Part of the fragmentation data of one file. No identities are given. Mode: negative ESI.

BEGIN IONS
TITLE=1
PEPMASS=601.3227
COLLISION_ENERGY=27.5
277.2176 81
152.9957 56
88.0028 76
87.0075 999
78.9579 56
END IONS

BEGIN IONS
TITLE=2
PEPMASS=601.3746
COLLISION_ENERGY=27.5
601.3743 576
313.1304 96
288.2411 88
287.2380 999
169.0862 42
147.0809 44
133.0646 33
113.0232 36
101.0230 39
85.0281 32
71.0125 206
59.0125 38
END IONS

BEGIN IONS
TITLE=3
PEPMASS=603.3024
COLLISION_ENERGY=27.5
603.3021 201
308.1951 58
307.1914 649
290.1843 75
289.1809 999
253.0927 325
245.1905 132
209.1177 130
191.1441 61
185.1176 67
171.1016 159
169.1225 155
163.1118 60
161.0447 54
125.0958 59
113.0232 52
101.0231 137
96.9586 55
89.0232 88
85.0282 77
71.0126 122
59.0125 447
END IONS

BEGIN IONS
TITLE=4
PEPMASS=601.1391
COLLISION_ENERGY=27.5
259.0224 260
96.9684 999
96.9593 125
78.9578 629
END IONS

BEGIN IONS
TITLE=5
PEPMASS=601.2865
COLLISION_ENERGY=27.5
294.2157 90
293.2122 999
275.2016 90
253.0926 378
223.1339 59
211.1334 209
195.1384 91
171.1018 254
139.0389 60
113.0232 50
101.0233 75
96.9589 92
89.0231 64
85.0282 55
71.0125 89
59.0125 157
END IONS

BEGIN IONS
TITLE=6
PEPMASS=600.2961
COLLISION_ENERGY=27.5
600.2958 336
582.2875 45
471.2552 47
327.1992 90
273.0916 56
272.0889 999
254.0781 508
211.1333 46
210.0878 209
179.0456 205
171.1019 69
167.0817 45
153.0660 56
146.0450 101
143.0453 915
135.0555 66
128.0343 688
99.0552 221
87.0553 51
86.0236 120
74.0234 248
58.0285 133
END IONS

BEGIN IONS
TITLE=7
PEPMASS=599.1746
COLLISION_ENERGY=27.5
599.1752 97
296.1066 55
295.1033 999
133.0495 42
119.0339 37
113.0232 35
101.0230 55
89.0231 98
75.0075 32
71.0126 66
59.0126 108
END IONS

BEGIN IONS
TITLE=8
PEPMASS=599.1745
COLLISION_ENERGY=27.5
599.1752 94
296.1063 70
295.1033 999
119.0340 43
101.0231 37
89.0231 80
71.0125 66
59.0125 78
END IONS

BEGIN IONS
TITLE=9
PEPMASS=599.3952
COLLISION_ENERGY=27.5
307.1917 474
291.1967 501
289.1815 727
255.1586 171
245.1914 206
209.1174 999
171.1017 478
152.9947 235
125.0959 158
85.0283 190
78.9577 270
75.8947 142
59.0124 456
END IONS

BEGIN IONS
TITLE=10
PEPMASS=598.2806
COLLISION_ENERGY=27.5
598.2783 77
307.0795 54
306.0764 999
288.0658 103
272.0887 326
254.0782 179
210.0878 113
179.0454 121
177.0332 59
167.0453 41
160.0065 184
153.0662 43
146.0449 44
143.0452 582
135.0553 43
128.0343 440
99.0552 154
87.0552 51
86.0235 60
85.0283 79
74.0235 176
58.0285 77
END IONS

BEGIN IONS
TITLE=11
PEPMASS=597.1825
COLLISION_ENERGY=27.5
388.1476 49
387.1449 569
369.1344 106
343.1548 148
325.1444 158
209.0297 678
191.0190 440
173.0600 94
172.0523 56
147.0289 99
133.0132 54
129.0184 149
111.0076 66
96.9590 71
89.0230 46
85.0282 999
84.0204 32
83.0125 31
75.0073 41
71.0125 116
59.0125 78
57.0332 112
END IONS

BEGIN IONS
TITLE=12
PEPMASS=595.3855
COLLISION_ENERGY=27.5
212.1372 56
211.1335 999
183.1386 71
152.9950 106
78.9578 74
61.9871 211
END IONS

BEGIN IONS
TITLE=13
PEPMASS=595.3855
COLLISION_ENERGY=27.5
577.2197 36
214.1526 54
213.1492 999
195.1387 72
152.9951 48
121.0285 43
78.9577 51
END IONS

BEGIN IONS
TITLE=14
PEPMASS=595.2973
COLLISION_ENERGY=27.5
595.2972 674
433.2440 198
191.0197 34
179.0553 192
161.0446 95
143.0338 68
133.0496 720
131.0339 33
119.0339 345
113.0233 266
101.0232 437
95.0126 41
89.0231 720
87.0076 43
85.0282 222
83.0125 47
75.0075 60
73.0280 31
72.9918 117
71.0125 686
59.0125 999
58.0047 42
END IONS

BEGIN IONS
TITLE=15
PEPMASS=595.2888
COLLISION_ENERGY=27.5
595.2889 136
434.2397 32
433.2359 314
279.2330 113
152.9949 999
96.9684 89
78.9578 689
END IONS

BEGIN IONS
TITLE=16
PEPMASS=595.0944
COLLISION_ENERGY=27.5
551.1023 99
397.0758 94
330.0356 132
329.0302 617
301.0374 164
275.0554 143
247.0607 216
231.0293 155
219.0654 95
209.0296 720
193.0130 193
191.0188 378
183.0287 124
166.9974 91
165.0184 280
147.0290 108
129.0181 110
111.0077 166
85.0282 999
71.0125 139
59.0125 213
57.0332 125
END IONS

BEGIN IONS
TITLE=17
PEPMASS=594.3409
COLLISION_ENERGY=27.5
521.3073 113
520.3044 999
446.2064 50
296.2321 67
295.2279 811
277.2172 281
242.0792 39
225.0071 35
224.0685 96
195.1383 192
171.1020 75
168.0425 69
152.9949 358
96.9682 36
80.9640 89
78.9578 475
61.9871 79
59.0125 307
END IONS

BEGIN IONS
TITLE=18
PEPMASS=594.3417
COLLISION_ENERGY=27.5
521.3071 78
520.3050 627
296.2307 65
295.2279 999
277.2175 184
242.0806 47
195.1385 184
152.9950 83
78.9578 161
61.9869 34
59.0125 235
END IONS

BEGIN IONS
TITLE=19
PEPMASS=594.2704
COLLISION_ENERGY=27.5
594.2723 999
576.2601 204
283.0971 301
272.0889 807
254.0772 550
253.0866 659
247.1373 152
213.1489 142
210.0878 181
179.0452 281
146.0452 136
143.0452 882
135.0550 89
128.0344 835
99.0552 283
86.0236 127
78.9579 123
75.0076 112
74.0235 317
70.0763 181
59.0125 112
58.0285 152
END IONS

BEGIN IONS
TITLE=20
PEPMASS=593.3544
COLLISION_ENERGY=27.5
269.2488 94
255.2329 115
157.0858 50
152.9947 66
133.0496 999
121.0287 35
99.0073 68
78.9577 77
75.0075 116
72.9919 127
71.0124 65
59.0124 49
END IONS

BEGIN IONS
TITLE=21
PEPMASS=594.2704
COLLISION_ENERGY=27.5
594.2723 999
576.2601 204
283.0971 301
272.0889 807
254.0772 550
253.0866 659
247.1373 152
213.1489 142
210.0878 181
179.0452 281
146.0452 136
143.0452 882
135.0550 89
128.0344 835
99.0552 283
86.0236 127
78.9579 123
75.0076 112
74.0235 317
70.0763 181
59.0125 112
58.0285 152
END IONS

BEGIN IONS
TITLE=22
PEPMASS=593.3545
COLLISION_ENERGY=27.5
507.3526 173
490.3480 50
489.3439 374
209.0299 49
191.0192 95
161.0446 37
133.0286 38
129.0181 37
113.0232 108
111.0075 170
101.0233 123
96.9591 43
89.0234 55
87.0076 38
85.0282 333
83.0127 55
78.9579 40
73.0283 54
71.0126 227
61.9870 69
59.0125 999
57.0333 37
END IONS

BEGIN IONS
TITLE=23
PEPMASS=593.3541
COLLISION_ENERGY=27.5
545.2008 48
507.3547 263
490.3468 57
489.3426 490
358.2023 172
349.2003 71
345.3004 56
233.1150 73
191.0188 87
173.0082 100
137.0235 45
121.0282 52
113.0234 79
111.0076 218
101.0233 129
96.9588 71
93.0334 74
85.0282 289
83.0126 67
71.0125 201
59.0125 999
57.0332 76
END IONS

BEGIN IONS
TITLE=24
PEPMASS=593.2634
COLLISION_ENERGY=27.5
593.2629 999
520.3045 84
295.2274 54
225.0068 178
209.1175 51
206.9964 31
164.9854 127
152.9854 71
148.9904 53
134.9748 46
125.0234 34
122.9748 60
101.0232 31
94.9796 162
85.0282 36
80.9639 670
79.9560 102
78.9846 55
78.9578 30
71.0125 83
61.9870 32
59.0125 51
END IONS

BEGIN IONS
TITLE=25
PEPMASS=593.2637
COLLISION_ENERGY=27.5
593.2677 999
575.2060 52
563.2077 51
545.1926 38
519.2910 75
455.1610 35
225.0070 196
206.9966 39
164.9856 118
152.9856 61
148.9904 57
134.9751 44
125.0234 39
122.9747 51
121.0285 130
94.9797 166
80.9639 639
79.9561 393
78.9847 53
78.9578 62
71.0126 79
59.0125 42
END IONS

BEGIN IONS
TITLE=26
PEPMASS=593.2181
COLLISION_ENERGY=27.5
593.2225 60
576.2122 181
575.2077 999
564.2083 195
563.2075 915
557.1961 81
546.2001 98
545.1968 466
533.1959 194
515.1849 85
503.1877 50
497.1765 114
485.1759 232
473.1746 81
467.1660 55
397.1454 40
369.1114 42
147.0444 52
143.0494 51
121.0285 710
119.0492 52
93.0334 72
END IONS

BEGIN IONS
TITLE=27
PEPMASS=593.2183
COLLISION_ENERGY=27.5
593.2189 217
575.2065 296
564.2065 136
563.2073 641
558.2014 174
557.1965 999
546.2000 169
545.1967 834
539.1866 170
533.1970 368
528.1893 136
527.1866 888
521.1754 88
516.1935 107
515.1866 578
509.1754 324
497.1749 321
491.1647 202
485.1779 123
479.1653 197
249.0924 96
131.0495 110
END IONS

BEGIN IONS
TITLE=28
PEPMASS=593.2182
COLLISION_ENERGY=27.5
593.2173 999
575.2066 263
563.2072 216
545.1971 172
533.1964 193
515.1848 75
503.1895 82
485.1767 117
473.1753 136
445.1650 93
427.1533 69
397.1436 52
152.9950 83
147.0439 56
145.0645 65
143.0482 66
131.0497 98
130.0415 60
121.0285 706
93.0334 92
78.9576 54
70.9284 52
END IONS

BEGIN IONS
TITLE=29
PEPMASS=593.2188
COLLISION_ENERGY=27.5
593.2131 308
576.2116 171
575.2081 768
563.2076 659
557.1975 903
546.2010 165
545.1967 999
539.1848 269
533.1946 249
527.1841 392
515.1852 151
509.1730 189
497.1747 193
485.1785 244
445.1659 151
427.1566 297
371.1504 180
131.0493 209
121.0285 609
93.0334 267
78.9578 186
59.0126 506
END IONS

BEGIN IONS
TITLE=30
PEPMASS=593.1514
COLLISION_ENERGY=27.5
593.1511 537
448.1179 60
447.1142 500
429.1031 129
284.0327 63
255.0299 39
163.0392 279
153.0187 43
152.0106 999
145.0286 50
119.0493 211
113.0234 45
109.0288 101
108.0206 559
99.0077 33
85.0284 45
75.0074 31
71.0126 63
59.0126 48
END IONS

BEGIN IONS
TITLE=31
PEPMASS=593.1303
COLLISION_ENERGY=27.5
593.1298 79
549.1048 59
209.0451 610
165.0183 44
121.0285 999
78.9579 31
END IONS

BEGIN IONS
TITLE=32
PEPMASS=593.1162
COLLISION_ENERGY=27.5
463.0872 153
383.0772 249
300.0276 106
285.0400 88
281.0450 75
271.0249 67
209.0295 613
191.0190 606
147.0439 295
147.0290 128
146.0363 95
145.0287 66
133.0497 95
129.0183 149
111.0074 78
89.0231 69
85.0282 999
75.0074 108
72.9917 79
71.0125 181
59.0125 167
57.0332 131
END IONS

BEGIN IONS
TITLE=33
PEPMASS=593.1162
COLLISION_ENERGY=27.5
463.0872 153
383.0772 249
300.0276 106
285.0400 88
281.0450 75
271.0249 67
209.0295 613
191.0190 606
147.0439 295
147.0290 128
146.0363 95
145.0287 66
133.0497 95
129.0183 149
111.0074 78
89.0231 69
85.0282 999
75.0074 108
72.9917 79
71.0125 181
59.0125 167
57.0332 131
END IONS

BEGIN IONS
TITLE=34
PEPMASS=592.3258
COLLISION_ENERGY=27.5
532.3046 160
519.2934 112
518.2886 793
307.2277 106
294.2150 98
293.2122 999
242.0791 39
224.0689 135
209.0448 106
195.1389 45
168.0422 49
152.9950 74
121.0286 185
113.0961 175
78.9577 390
59.0125 295
57.0331 55
END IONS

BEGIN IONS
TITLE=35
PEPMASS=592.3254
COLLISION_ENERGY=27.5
518.2881 146
294.2158 76
293.2121 999
224.0692 124
152.9947 94
139.1121 32
78.9578 253
70.0029 33
69.9988 48
59.0125 165
END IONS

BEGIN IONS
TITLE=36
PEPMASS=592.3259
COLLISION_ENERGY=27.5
563.2063 89
545.1995 71
533.1965 47
519.2913 125
518.2889 999
417.1340 45
293.2123 518
275.2011 84
241.0497 39
225.0068 47
224.0688 104
223.1330 59
195.1382 72
171.1018 45
168.0425 57
152.9953 65
121.0284 162
94.9797 38
80.9639 159
79.9561 119
78.9578 380
59.0125 263
END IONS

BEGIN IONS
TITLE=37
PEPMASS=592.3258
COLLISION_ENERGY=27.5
575.2070 69
519.2894 96
518.2888 999
294.2151 81
293.2124 954
275.2014 210
235.1702 96
225.0078 104
224.0694 53
223.1338 71
195.1384 83
168.0421 50
164.9850 60
152.9954 94
147.0441 52
121.0288 91
94.9798 96
80.9640 317
79.9562 68
78.9578 302
71.0125 49
59.0126 345
END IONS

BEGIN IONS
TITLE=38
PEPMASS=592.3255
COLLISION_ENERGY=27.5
532.3044 61
519.2910 67
518.2888 429
307.2278 122
294.2155 83
293.2122 999
275.2010 58
242.0792 48
235.1706 32
168.0427 38
152.9950 62
121.0283 39
113.0961 137
78.9578 197
61.9870 32
59.0125 256
57.0332 31
END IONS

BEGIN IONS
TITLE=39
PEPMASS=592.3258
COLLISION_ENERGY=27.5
575.2086 224
563.2078 189
545.1965 176
533.1965 108
519.2925 138
518.2886 999
485.1753 58
445.1654 109
427.1558 63
390.1425 63
369.1133 59
294.2158 67
293.2122 907
275.2015 653
242.0798 87
235.1700 516
152.9947 73
147.0442 104
131.0489 58
121.0285 480
78.9578 245
59.0125 420
END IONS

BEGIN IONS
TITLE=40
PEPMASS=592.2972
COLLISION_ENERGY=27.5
61.9870 999
END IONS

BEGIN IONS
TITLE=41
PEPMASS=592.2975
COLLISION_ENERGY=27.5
80.9639 40
61.9870 999
END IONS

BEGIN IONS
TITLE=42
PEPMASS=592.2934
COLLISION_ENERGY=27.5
96.9589 999
78.9578 52
END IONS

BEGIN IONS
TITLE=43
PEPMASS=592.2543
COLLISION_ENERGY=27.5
307.0777 48
306.0767 999
288.0672 88
272.0888 251
254.0777 157
210.0877 86
179.0456 86
177.0336 73
160.0066 160
153.0660 48
143.0453 416
131.0457 71
128.0345 368
99.0552 122
96.9591 47
87.0552 47
86.0238 67
78.9578 53
74.0235 173
71.0126 47
59.0125 61
58.0287 92
END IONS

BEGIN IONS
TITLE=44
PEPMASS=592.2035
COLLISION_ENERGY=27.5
592.2034 135
208.0610 38
133.0497 999
75.0074 138
72.9918 147
END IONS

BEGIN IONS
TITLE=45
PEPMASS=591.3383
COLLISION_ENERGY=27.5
574.1940 91
573.1915 329
561.1924 103
547.2443 121
505.3374 158
487.3283 490
356.1870 351
338.1768 145
253.0929 126
171.1017 100
169.1228 91
121.0284 140
113.0232 132
101.0232 169
93.0333 191
85.0282 268
78.9578 101
75.0074 170
71.0126 240
61.9869 197
59.0125 999
57.0333 92
END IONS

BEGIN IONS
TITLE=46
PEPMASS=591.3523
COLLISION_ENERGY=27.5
591.3532 999
315.1447 168
297.1342 88
294.2161 34
293.2122 322
241.1082 134
225.1121 32
223.1331 64
223.0967 45
209.1184 34
198.1208 30
197.1177 770
195.1384 51
179.1069 282
161.0963 81
151.1118 59
125.0960 32
97.0644 24
78.9576 32
71.0125 38
69.0332 85
68.9969 37
END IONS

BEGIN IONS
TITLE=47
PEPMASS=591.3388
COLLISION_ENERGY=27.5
531.3157 60
505.3386 172
488.3271 58
487.3278 413
201.1129 107
192.9453 54
171.1020 105
161.0449 72
113.0233 151
111.0076 46
101.0232 172
96.9588 58
89.0231 83
87.0075 61
85.0282 155
83.0127 41
78.9577 65
75.0075 65
73.0281 41
71.0125 242
59.0125 999
57.0333 48
END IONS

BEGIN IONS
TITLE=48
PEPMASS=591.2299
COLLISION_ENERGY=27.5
591.2281 79
429.1767 615
411.1650 141
385.1862 94
249.1133 730
229.1229 142
205.1228 577
187.1124 405
179.0555 236
161.1328 261
161.0450 88
133.0496 817
119.0339 274
113.0232 296
101.0233 363
99.0444 93
89.0232 723
85.0283 121
75.0076 227
72.9919 183
71.0126 652
59.0126 999
END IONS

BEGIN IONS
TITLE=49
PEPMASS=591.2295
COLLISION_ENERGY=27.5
591.2296 129
430.1805 106
429.1765 999
411.1663 147
385.1870 57
250.1161 61
249.1131 723
229.1231 77
205.1228 390
187.1120 228
179.0554 150
161.1327 189
161.0447 55
161.0239 50
119.0339 195
113.0233 207
101.0233 238
95.0127 50
89.0232 485
85.0282 112
71.0125 464
59.0125 839
END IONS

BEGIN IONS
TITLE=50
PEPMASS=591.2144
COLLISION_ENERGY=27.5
553.1984 412
151.9446 450
133.0493 999
132.8464 375
127.1719 371
88.9402 366
75.0078 430
72.9285 362
71.0581 701
64.0799 397
END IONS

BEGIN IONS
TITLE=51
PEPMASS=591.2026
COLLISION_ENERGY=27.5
591.1989 85
573.1915 78
561.1917 47
556.1862 93
555.1811 481
544.1825 166
543.1813 999
537.1707 42
532.1877 91
531.1810 482
525.1695 276
513.1701 291
507.1616 90
501.1677 62
495.1611 85
467.1649 40
275.0734 74
247.0756 41
147.0443 245
143.0492 39
121.0286 83
69.9585 92
END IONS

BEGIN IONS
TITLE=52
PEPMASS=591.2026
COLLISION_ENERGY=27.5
591.1950 459
574.1954 152
573.1915 999
562.1962 111
561.1917 875
543.1804 119
531.1834 98
525.1711 134
513.1706 220
501.1696 185
495.1615 71
443.1508 135
425.1400 129
395.1284 74
247.0770 66
165.0550 96
147.0441 310
121.0285 661
119.0494 65
93.0336 78
80.9640 91
78.9578 92
END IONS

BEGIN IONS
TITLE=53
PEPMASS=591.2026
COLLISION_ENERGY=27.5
591.2020 599
573.1924 172
562.1970 63
561.1931 225
556.1839 173
555.1816 999
544.1868 109
543.1818 715
537.1712 267
531.1846 125
526.1740 58
525.1704 335
519.1574 73
513.1723 98
507.1599 179
495.1592 77
152.9951 65
147.0446 63
121.0284 103
93.0334 143
78.9579 82
59.0125 78
END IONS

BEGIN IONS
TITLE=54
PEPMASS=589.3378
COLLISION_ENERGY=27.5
277.2176 77
59.0125 999
END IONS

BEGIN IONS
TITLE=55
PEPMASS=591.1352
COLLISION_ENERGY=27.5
591.1346 39
430.0861 33
429.0817 294
326.0307 68
325.0220 32
267.0509 451
205.0500 62
179.0341 569
162.0275 43
161.0235 999
135.0441 608
133.0285 254
105.0181 490
END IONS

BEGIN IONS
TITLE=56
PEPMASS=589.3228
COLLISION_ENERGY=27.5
303.2057 59
294.2165 83
293.2123 999
275.2010 228
253.0933 243
235.1702 231
189.8901 75
152.9949 122
147.0434 64
116.9273 193
96.9589 118
89.0231 82
78.9578 211
71.0125 116
62.9505 54
61.9869 83
59.0124 370
END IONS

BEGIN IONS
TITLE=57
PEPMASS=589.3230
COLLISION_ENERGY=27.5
294.2158 103
293.2122 999
275.2014 181
253.0924 284
235.1701 112
171.1017 56
113.0230 32
101.0231 57
89.0232 47
71.0126 69
69.9411 40
61.9869 45
59.0125 264
END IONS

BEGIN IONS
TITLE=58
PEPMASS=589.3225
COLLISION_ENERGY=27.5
294.2159 86
293.2122 999
283.1367 45
275.2010 140
253.0925 282
171.1020 106
161.0442 38
113.0958 48
101.0233 70
89.0230 62
71.0126 60
61.9870 31
59.0125 266
END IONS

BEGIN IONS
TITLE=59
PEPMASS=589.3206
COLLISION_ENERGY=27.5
279.2329 40
152.9949 31
75.0075 999
END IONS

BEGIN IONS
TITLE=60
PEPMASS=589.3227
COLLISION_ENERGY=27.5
152.9948 34
78.9577 57
75.0075 999
END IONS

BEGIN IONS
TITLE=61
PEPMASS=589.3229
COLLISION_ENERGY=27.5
294.2149 86
293.2123 999
275.2010 99
253.0928 385
223.1335 48
199.1335 41
195.1382 69
171.1020 98
112.0231 33
101.0233 88
96.9587 62
89.0234 53
85.0283 63
78.9580 44
71.0125 76
69.9655 200
59.0125 410
END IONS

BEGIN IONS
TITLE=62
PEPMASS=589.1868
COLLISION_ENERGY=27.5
589.1865 78
554.1686 124
553.1661 545
542.1689 197
541.1660 999
535.1550 57
530.1683 80
529.1653 481
523.1528 96
516.2717 69
513.1719 103
501.1695 70
495.1604 67
467.1655 52
291.1960 65
276.0773 56
275.0715 184
247.0757 85
147.0442 314
121.0283 51
78.9579 122
59.0126 92
END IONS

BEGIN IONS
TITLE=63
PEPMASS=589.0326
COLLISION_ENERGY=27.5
589.0335 73
510.0793 132
509.0757 999
347.0222 72
330.0158 58
329.0122 723
328.0049 54
314.9930 39
314.0410 38
313.9890 481
301.0176 36
285.9926 31
180.9954 53
179.9878 55
165.0184 72
101.0234 50
89.0231 67
85.0282 51
71.0125 105
59.0125 164
END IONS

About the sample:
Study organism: Cucurbita moschata
MS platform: Q Exactive
Study: Reference metabolome of Cucurbita moschata, several tissues, redundant spectra removed
